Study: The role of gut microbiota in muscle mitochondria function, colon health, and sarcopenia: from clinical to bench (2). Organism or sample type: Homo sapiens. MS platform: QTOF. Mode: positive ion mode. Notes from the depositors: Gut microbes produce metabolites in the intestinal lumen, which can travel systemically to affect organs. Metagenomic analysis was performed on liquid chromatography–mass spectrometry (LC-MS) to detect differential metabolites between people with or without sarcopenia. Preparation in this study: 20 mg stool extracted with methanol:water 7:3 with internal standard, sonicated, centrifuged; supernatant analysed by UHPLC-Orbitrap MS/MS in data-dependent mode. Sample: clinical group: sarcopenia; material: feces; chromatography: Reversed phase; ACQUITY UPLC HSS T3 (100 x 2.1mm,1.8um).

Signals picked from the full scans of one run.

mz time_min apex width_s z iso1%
279.232 7.53 3.5e2 3 - -
519.328 7.54 1.8e3 10 1 25
595.347 7.54 1.7e3 5 - -
517.312 7.54 9.0e2 28 - -
649.355 7.54 8.3e2 3 - -
535.322 7.54 7.6e2 13 - -
449.287 7.54 5.7e2 19 - -
95.085 7.54 5.4e2 11 - -
495.330 7.54 5.3e2 26 - -
479.336 7.54 4.9e2 30 - -
561.338 7.54 4.7e2 10 - -
578.403 7.54 4.4e2 4 - -
517.348 7.54 4.1e2 11 - -
221.153 7.54 3.0e2 4 - -
427.304 7.54 2.9e2 2 - -
497.346 7.54 5.6e2 26 - -
545.343 7.54 5.3e2 12 - -
823.536 7.54 3.2e2 2 - -
531.366 7.54 3.1e2 4 - -
375.290 7.55 8.0e2 3 - -
473.287 7.55 6.8e2 13 - -
451.304 7.55 4.2e2 13 - -
282.279 7.56 1.2e3 4 - -
303.232 7.56 6.8e2 3 - -
675.540 7.57 1.2e3 3 - -
421.317 7.57 7.3e2 3 - -
270.315 7.57 5.3e2 3 - -
751.510 7.58 1.1e3 2 1 41
768.536 7.58 5.2e2 2 - -
407.300 7.58 3.4e2 2 - -
474.227 7.59 3.7e2 2 - -
371.327 7.59 8.1e2 3 - -
262.981 7.60 4.7e2 3 - -
157.974 7.61 3.5e2 7 - -
338.968 7.61 3.4e2 3 - -
452.373 7.62 5.5e2 2 - -
904.490 7.64 6.6e2 3 - -
514.217 7.64 5.2e2 3 - -
426.261 7.64 5.0e2 3 - -
309.258 7.65 1.2e3 4 1 30
882.502 7.65 9.7e2 3 1 69
605.397 7.65 4.8e2 2 - -
498.243 7.66 1.2e3 4 - -
861.499 7.66 6.6e2 3 1 57
249.185 7.69 4.1e2 2 - -
827.467 7.70 1.3e3 2 - -
158.997 7.71 4.2e2 23 - -
526.430 7.71 2.9e2 5 - -
473.266 7.72 7.9e2 4 - -
303.309 7.72 6.5e2 13 - -
284.295 7.72 3.7e2 2 - -
107.086 7.73 7.5e2 3 - -
446.254 7.73 6.3e2 4 - -
397.201 7.73 5.6e2 2 - -
714.491 7.73 4.8e2 3 - -
89.060 7.73 3.1e2 8 - -
460.269 7.74 1.1e3 4 - -
91.055 7.74 1.0e3 4 - -
846.439 7.74 7.6e2 2 - -
295.117 7.74 5.8e2 3 - -
346.331 7.74 3.2e2 13 - -
654.470 7.74 6.8e2 3 - -
420.341 7.76 3.8e2 2 - -
346.258 7.77 3.9e2 26 - -
291.194 7.78 7.9e2 18 - -
520.331 7.78 3.5e2 5 - -
303.232 7.79 6.7e2 2 - -
395.293 7.79 3.9e2 2 - -
491.297 7.79 3.7e2 17 - -
406.295 7.79 1.7e3 3 1 26
799.510 7.79 9.2e2 2 1 49
411.250 7.79 8.8e2 3 - -
389.268 7.79 8.3e2 3 - -
859.566 7.79 7.5e2 3 1 45
914.669 7.79 5.8e2 2 - -
371.257 7.79 4.8e2 2 - -
479.335 7.80 4.3e2 31 - -
431.315 7.80 4.1e2 4 - -
750.621 7.80 3.3e2 2 - -
519.328 7.81 1.1e3 11 - -
300.290 7.81 5.1e2 10 - -
497.346 7.81 4.0e2 11 - -
353.316 7.82 6.3e2 6 - -
267.231 7.82 5.2e2 5 - -
471.307 7.82 4.1e2 5 - -
95.085 7.82 3.8e2 5 - -
311.221 7.83 5.1e2 34 - -
351.214 7.84 5.6e2 34 - -
447.271 7.84 3.6e2 21 - -
337.235 7.84 1.7e3 5 1 20
251.200 7.84 6.2e2 25 - -
332.279 7.84 3.8e2 25 - -
328.248 7.85 4.5e2 33 - -
373.273 7.87 3.9e2 2 - -
333.203 7.88 6.3e2 34 - -
321.240 7.89 6.5e2 30 - -
493.313 7.89 3.5e2 25 - -
180.978 7.90 1.3e3 35 - -
457.255 7.90 8.9e2 3 - -
457.331 7.90 3.2e2 4 - -
